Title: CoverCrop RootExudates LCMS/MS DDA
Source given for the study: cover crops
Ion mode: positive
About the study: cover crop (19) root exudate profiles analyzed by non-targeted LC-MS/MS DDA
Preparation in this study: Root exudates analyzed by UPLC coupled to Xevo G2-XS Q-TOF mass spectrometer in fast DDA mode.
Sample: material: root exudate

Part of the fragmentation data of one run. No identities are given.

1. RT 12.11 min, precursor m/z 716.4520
MAIN PEAKS, 20-100%: 716.4589
OTHER PEAKS, 0-20%: 390.3183; 402.9171; 507.8526; 561.7555; 575.5161; 576.5060; 585.5408; 599.3879; 608.1235; 619.8932; 634.9222; 698.5305; 698.5684

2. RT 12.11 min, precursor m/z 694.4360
MAIN PEAKS, 20-100%: 212.0995; 226.9490; 302.1795; 392.8735; 480.0922; 522.4121; 536.2714; 553.5262; 559.8216; 631.2081; 639.3488; 654.9235; 658.9225; 692.8057

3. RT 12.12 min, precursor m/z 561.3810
MAIN PEAKS, 20-100%: 97.0598; 101.0991; 117.0902; 274.1349; 283.0364; 289.9863; 327.1246; 328.1331; 384.2109; 419.2339; 437.2243; 463.2022; 516.2516; 550.7377

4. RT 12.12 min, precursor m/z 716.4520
MAIN PEAKS, 20-100%: 716.4601
OTHER PEAKS, 0-20%: 87.0415; 327.1765; 339.3117; 459.2859; 484.9281; 496.9675; 503.3131; 571.4287; 575.5110; 612.8328; 667.3062; 667.4354; 678.9474

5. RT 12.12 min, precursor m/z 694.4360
MAIN PEAKS, 20-100%: 694.4446
OTHER PEAKS, 0-20%: 175.0365; 185.1223; 303.0475; 309.2480; 379.3297; 402.9580; 445.7189; 454.1138; 460.7646; 526.1287; 582.2777; 589.1556; 675.4319

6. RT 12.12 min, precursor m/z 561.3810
MAIN PEAKS, 20-100%: 133.0944; 140.0672; 184.9805; 293.0866; 311.2566; 312.0262; 317.1992; 352.2277; 352.3122; 439.8243; 440.8739; 488.3605; 516.3790; 523.3424

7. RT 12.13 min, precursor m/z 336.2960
MAIN PEAKS, 20-100%: 69.0708; 81.0689; 81.0745; 83.0852; 93.0697; 95.0831; 95.0891; 97.1022; 109.1006; 111.1164; 121.0988; 123.1178; 133.1010; 319.3036

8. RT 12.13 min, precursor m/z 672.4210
MAIN PEAKS, 20-100%: 672.4304
OTHER PEAKS, 0-20%: 87.0456; 133.0885; 159.1450; 219.1418; 243.1525; 283.1789; 411.3354; 459.2813; 551.3480; 577.3427; 587.3146; 643.3821; 655.4588

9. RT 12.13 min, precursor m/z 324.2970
MAIN PEAKS, 20-100%: 242.2513; 283.2630
OTHER PEAKS, 0-20%: 88.0737; 123.1117; 148.1012; 149.1374; 197.0230; 200.0858; 205.9276; 240.2311; 267.0049; 281.1335; 284.0495; 284.2969

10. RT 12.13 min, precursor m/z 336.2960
MAIN PEAKS, 20-100%: 69.0709; 81.0709; 83.0854; 93.0718; 95.0864; 97.1032; 107.0871; 109.0998; 109.1056; 121.1019; 123.1166; 149.1331; 301.2888
OTHER PEAKS, 0-20%: 111.1202

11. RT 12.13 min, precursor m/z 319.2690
MAIN PEAKS, 20-100%: 67.0539; 67.0588; 81.0716; 93.0706; 95.0857; 107.0861; 109.0991; 109.1063; 121.1002; 123.1166; 133.1066; 135.1161; 137.1359; 279.0913

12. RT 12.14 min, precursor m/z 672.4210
MAIN PEAKS, 20-100%: 133.0832; 177.1122; 186.1363; 191.1786; 212.1533; 310.7133; 335.0510; 358.9653; 449.2286; 503.2628; 553.3758; 605.8243; 656.5107; 664.5215

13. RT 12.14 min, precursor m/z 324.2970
MAIN PEAKS, 20-100%: 242.2475
OTHER PEAKS, 0-20%: 159.0916; 169.1006; 200.2067; 211.1150; 233.1504; 236.1410; 242.1052; 243.2601; 265.1429; 283.2609; 284.2700; 284.3007; 306.2218

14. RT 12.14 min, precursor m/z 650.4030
MAIN PEAKS, 20-100%: 117.9643; 123.9415; 361.1284; 373.3340; 413.2956; 463.3477; 480.3419; 494.0145; 567.3165; 578.4999; 583.4803; 590.5088; 615.4236; 636.3735

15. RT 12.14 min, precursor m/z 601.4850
MAIN PEAKS, 20-100%: 189.0883; 221.1559; 264.1635; 264.1754; 289.9881; 344.0130; 417.2067; 480.4190; 494.3008; 507.2740; 522.2285; 582.0471; 583.5181; 584.8533

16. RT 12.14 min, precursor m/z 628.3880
MAIN PEAKS, 20-100%: 131.0760; 134.0920; 200.0994; 207.9205; 239.1554; 435.2473; 451.2411; 493.3651; 505.0347; 546.6592; 571.3839; 582.2285; 589.2528; 611.3851

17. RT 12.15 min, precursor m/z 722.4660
MAIN PEAKS, 20-100%: 184.0750; 215.1507; 296.3315; 384.2360; 399.7419; 509.3304; 517.0165; 535.6252; 554.2386; 579.3528; 693.4396; 696.1415; 713.9418; 722.4642

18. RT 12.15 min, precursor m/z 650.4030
MAIN PEAKS, 20-100%: 55.0540; 81.0700; 123.9483; 133.0907; 196.0772; 279.0854; 324.3355; 385.1954; 496.8247; 559.3738; 573.3276; 577.3948; 613.5636; 636.9046

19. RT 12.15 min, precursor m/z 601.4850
MAIN PEAKS, 20-100%: 95.0830; 156.1830; 229.0957; 264.0518; 264.1670; 264.1764; 265.1754; 339.1904; 424.1700; 449.8638; 531.2447; 533.3784; 541.4860; 557.4053

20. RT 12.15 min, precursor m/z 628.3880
MAIN PEAKS, 20-100%: 146.0940; 193.0828; 201.9323; 348.2220; 357.2009; 357.2191; 361.8833; 363.0559; 379.2383; 461.2816; 475.2757; 583.9034; 604.9379; 609.3478

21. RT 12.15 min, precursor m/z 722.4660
MAIN PEAKS, 20-100%: 157.0924; 305.1299; 387.2288; 577.9003; 682.5292; 722.4592
OTHER PEAKS, 0-20%: 283.2806; 352.0601; 424.2639; 469.2338; 523.4670; 595.1171; 597.5531; 606.7344

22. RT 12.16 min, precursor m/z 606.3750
MAIN PEAKS, 20-100%: 87.0431; 222.9437; 244.0873; 253.1367; 293.8753; 319.0039; 335.3209; 405.8078; 423.9109; 446.2940; 454.3017; 462.4875; 565.3959; 582.1373

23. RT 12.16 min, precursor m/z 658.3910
MAIN PEAKS, 20-100%: 133.0846; 164.1106; 165.0496; 217.1078; 256.8610; 277.8411; 394.2168; 399.2905; 491.3118; 560.4890; 596.4554; 598.8753; 628.3998; 629.4030

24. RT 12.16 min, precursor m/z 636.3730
MAIN PEAKS, 20-100%: 83.0841; 162.9424; 200.9734; 261.0895; 272.9238; 310.3136; 316.2180; 324.8454; 379.0623; 453.2241; 561.4326; 563.3651; 608.3621; 608.4064

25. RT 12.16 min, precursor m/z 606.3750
MAIN PEAKS, 20-100%: 179.0635; 217.0477; 231.1368; 261.0990; 275.1303; 335.1698; 348.8486; 418.9882; 437.2437; 471.2406; 522.5861; 532.6609; 558.3823; 565.2898

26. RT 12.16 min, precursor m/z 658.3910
MAIN PEAKS, 20-100%: 658.4005
OTHER PEAKS, 0-20%: 174.1233; 221.1401; 226.9526; 268.1670; 310.2079; 429.2874; 431.9562; 439.6853; 441.2882; 491.2807; 527.3326; 585.4399; 622.3077

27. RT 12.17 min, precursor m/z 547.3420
MAIN PEAKS, 20-100%: 110.0594; 172.1763; 207.0660; 219.0067; 251.1655; 288.8425; 308.1564; 344.2101; 466.1469; 487.3459; 512.3948; 520.3073; 529.4258; 540.6312

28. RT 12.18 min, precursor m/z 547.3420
MAIN PEAKS, 20-100%: 112.8939; 177.1130; 255.2515; 260.1293; 264.1827; 283.2034; 350.1410; 370.3027; 417.2131; 465.2108; 484.1295; 510.3867; 530.3329; 547.3401

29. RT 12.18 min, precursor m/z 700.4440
MAIN PEAKS, 20-100%: 160.0371; 428.3421; 444.1659; 500.5935; 504.0864; 516.7560; 615.1486; 618.9393; 638.4208; 643.1714; 659.1568; 659.3210; 663.4003; 673.4352

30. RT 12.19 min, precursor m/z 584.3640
MAIN PEAKS, 20-100%: 260.0730; 298.8500; 311.3116; 415.0756; 536.4534; 537.2967; 548.6115; 567.3812

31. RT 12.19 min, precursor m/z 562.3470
MAIN PEAKS, 20-100%: 90.0619; 102.0618; 139.1039; 178.1235; 295.1481; 325.1999; 325.2784; 357.8542; 409.3172; 411.3110; 440.8107; 491.7386; 501.1881; 552.3824

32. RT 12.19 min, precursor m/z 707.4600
MAIN PEAKS, 20-100%: 707.4531
OTHER PEAKS, 0-20%: 125.0971; 140.0694; 208.1448; 369.2233; 435.2392; 526.2424; 554.9477; 565.5048; 566.5367; 567.4289; 584.8333; 661.3962; 686.8765

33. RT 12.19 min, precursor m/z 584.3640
MAIN PEAKS, 20-100%: 274.8733; 294.2851; 307.2007; 319.1838; 415.7209; 466.3059; 548.6102

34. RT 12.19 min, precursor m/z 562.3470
MAIN PEAKS, 20-100%: 147.1150; 259.1356; 279.2076; 289.7423; 321.1273; 386.9709; 439.8390; 444.9920; 445.2596; 475.7370; 488.9301; 516.4037; 516.6800; 546.5063

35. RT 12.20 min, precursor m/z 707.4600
MAIN PEAKS, 20-100%: 191.1631; 223.0630; 223.1415; 294.2198; 454.2704; 459.2530; 496.3125; 539.2510; 565.2712; 656.4276; 664.3538; 673.4967; 678.9550; 695.8307

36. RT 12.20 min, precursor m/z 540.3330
MAIN PEAKS, 20-100%: 133.0876; 199.7922; 203.0531; 227.1201; 256.2672; 277.8943; 279.1836; 356.2154; 356.2344; 367.2297; 442.2497; 455.3104; 467.2930; 523.2153

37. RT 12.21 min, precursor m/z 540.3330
MAIN PEAKS, 20-100%: 74.0980; 89.0586; 134.0851; 148.9582; 217.1196; 309.2321; 327.2014; 327.2134; 328.9745; 351.2849; 356.2167; 410.3556; 461.2025; 483.3849

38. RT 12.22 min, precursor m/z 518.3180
MAIN PEAKS, 20-100%: 124.0790; 147.0681; 177.1139; 222.8625; 250.0981; 259.1330; 264.0795; 368.2302; 395.9127; 454.8271; 461.1558; 461.3068; 501.2813; 504.2758

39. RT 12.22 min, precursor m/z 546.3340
MAIN PEAKS, 20-100%: 89.0603; 225.8751; 265.1817; 281.0552; 284.9115; 292.9408; 371.1821; 377.2447; 443.2777; 448.2200; 461.2978; 516.3271; 519.4186; 528.3246

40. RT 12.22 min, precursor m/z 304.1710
MAIN PEAKS, 20-100%: 133.0198; 153.0025; 201.0595; 203.1843; 208.0977; 222.1440; 234.1522; 246.2262; 247.1337; 248.1428; 249.1407; 275.1677; 276.1774; 286.3046

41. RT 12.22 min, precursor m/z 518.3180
MAIN PEAKS, 20-100%: 163.1535; 217.0240; 243.0240; 245.1475; 261.0830; 262.8928; 284.8382; 362.1983; 362.3455; 383.1518; 387.7281; 445.2374; 482.3578; 501.2637

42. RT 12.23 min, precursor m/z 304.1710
MAIN PEAKS, 20-100%: 95.0861; 177.1643; 207.1033; 212.2387; 221.1450; 221.2405; 246.2197; 248.2453; 249.1359; 262.1264; 262.1648; 263.1660; 287.1787; 290.1813

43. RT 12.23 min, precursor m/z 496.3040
MAIN PEAKS, 20-100%: 124.0815; 160.9209; 177.1089; 178.1241; 185.1207; 239.1483; 240.2801; 241.1109; 243.0020; 304.2753; 327.0066; 371.0589; 376.8966; 434.8015

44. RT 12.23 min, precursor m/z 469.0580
MAIN PEAKS, 20-100%: 125.0273; 133.0856; 137.0591; 157.0804; 158.9644; 228.2335; 283.2747; 287.1157; 343.2530; 371.1741; 429.2312; 429.3313; 434.4010; 453.4109

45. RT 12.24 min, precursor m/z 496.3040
MAIN PEAKS, 20-100%: 171.1059; 197.1793; 241.9673; 254.0961; 280.8434; 283.1815; 326.0290; 385.1044; 387.3213; 399.7856; 412.2107; 433.3739; 455.3158; 488.0605

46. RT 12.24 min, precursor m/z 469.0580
MAIN PEAKS, 20-100%: 67.0514; 81.0737; 83.0823; 89.0628; 182.0706; 200.1387; 215.1344; 217.1895; 231.0675; 299.1222; 302.1737; 319.6924; 409.2609; 423.2267

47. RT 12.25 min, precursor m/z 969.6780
MAIN PEAKS, 20-100%: 969.6802
OTHER PEAKS, 0-20%: 163.8610; 372.9900; 465.8185; 548.2349; 674.7761; 865.4384; 927.5839; 928.5153; 936.1035; 949.8878

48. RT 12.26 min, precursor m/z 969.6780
MAIN PEAKS, 20-100%: 969.6732
OTHER PEAKS, 0-20%: 177.0077; 455.3158; 629.6909; 651.0856; 707.3335; 734.4017; 751.9421; 769.4239; 788.5311; 809.3143; 809.6428; 813.2106; 886.9661

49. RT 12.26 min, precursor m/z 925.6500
MAIN PEAKS, 20-100%: 925.6396
OTHER PEAKS, 0-20%: 140.0626; 337.2784; 364.0477; 513.3267; 537.8016; 548.3580; 560.4586; 709.4716; 709.6381; 824.3110; 838.2114; 844.9837; 885.0081

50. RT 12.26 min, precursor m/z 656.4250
MAIN PEAKS, 20-100%: 198.1115; 318.2157; 656.4236
OTHER PEAKS, 0-20%: 108.0848; 123.0455; 157.0655; 207.1366; 228.9289; 311.1798; 431.2966; 440.3200; 461.9659; 532.0088; 574.3394

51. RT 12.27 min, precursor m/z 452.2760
MAIN PEAKS, 20-100%: 89.0560; 107.9709; 121.0644; 196.9887; 207.0637; 233.1479; 291.2945; 323.0841; 353.1986; 371.1628; 372.1753; 385.1927; 417.2273

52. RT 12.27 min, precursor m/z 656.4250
MAIN PEAKS, 20-100%: 237.0605; 273.2373; 289.1940; 368.4253; 375.2794; 383.2109; 425.2421; 459.3043; 496.8026; 537.4735; 558.3402; 639.3007
OTHER PEAKS, 0-20%: 198.1385; 471.4402

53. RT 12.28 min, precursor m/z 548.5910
MAIN PEAKS, 20-100%: 77.0394; 100.1147; 116.0592; 237.2249; 265.1359; 285.1258; 418.2264; 433.2293; 441.4151; 486.4135; 490.0541; 496.1876; 505.4131; 532.4326

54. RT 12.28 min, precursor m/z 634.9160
MAIN PEAKS, 20-100%: 140.0654; 283.9603; 346.1590; 424.8074; 431.1945; 433.9460; 452.9749; 502.2993; 511.2153; 574.4669; 583.3699; 593.8441; 601.5022; 616.7117

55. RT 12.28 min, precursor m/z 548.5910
MAIN PEAKS, 20-100%: 261.2197; 263.1335; 301.2169; 304.2075; 311.0951; 370.8625; 395.2185; 412.9475; 436.2712; 459.3687; 461.3479; 503.4254; 512.1761; 513.4609

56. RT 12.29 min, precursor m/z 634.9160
MAIN PEAKS, 20-100%: 57.0688; 283.2396; 285.8478; 303.1089; 327.1672; 397.9410; 420.8896; 467.7621; 473.1852; 509.9767; 573.3298; 590.4509; 591.3547; 632.6748

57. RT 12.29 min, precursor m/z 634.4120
MAIN PEAKS, 20-100%: 187.1518; 203.1444; 254.8303; 282.2402; 315.1638; 343.0038; 418.2556; 423.0240; 462.3622; 464.9780; 487.0908; 492.2329; 556.7768; 606.3807

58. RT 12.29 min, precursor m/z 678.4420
MAIN PEAKS, 20-100%: 80.9521; 193.1293; 238.1101; 266.1739; 324.0214; 358.1982; 381.7130; 435.2133; 483.7934; 562.0825; 598.0816; 608.4128; 618.4822; 637.3978

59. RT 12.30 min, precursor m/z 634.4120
MAIN PEAKS, 20-100%: 634.4131
OTHER PEAKS, 0-20%: 152.0677; 155.0672; 195.1761; 199.1703; 250.1542; 290.0889; 299.8665; 350.0080; 436.9205; 437.0146; 535.0443; 549.4081; 571.4564

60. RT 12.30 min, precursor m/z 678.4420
MAIN PEAKS, 20-100%: 89.0618; 175.1188; 186.1226; 205.1542; 217.0356; 242.8964; 275.0513; 376.2372; 412.3061; 437.7748; 533.3910; 592.3635; 637.4202; 670.4769
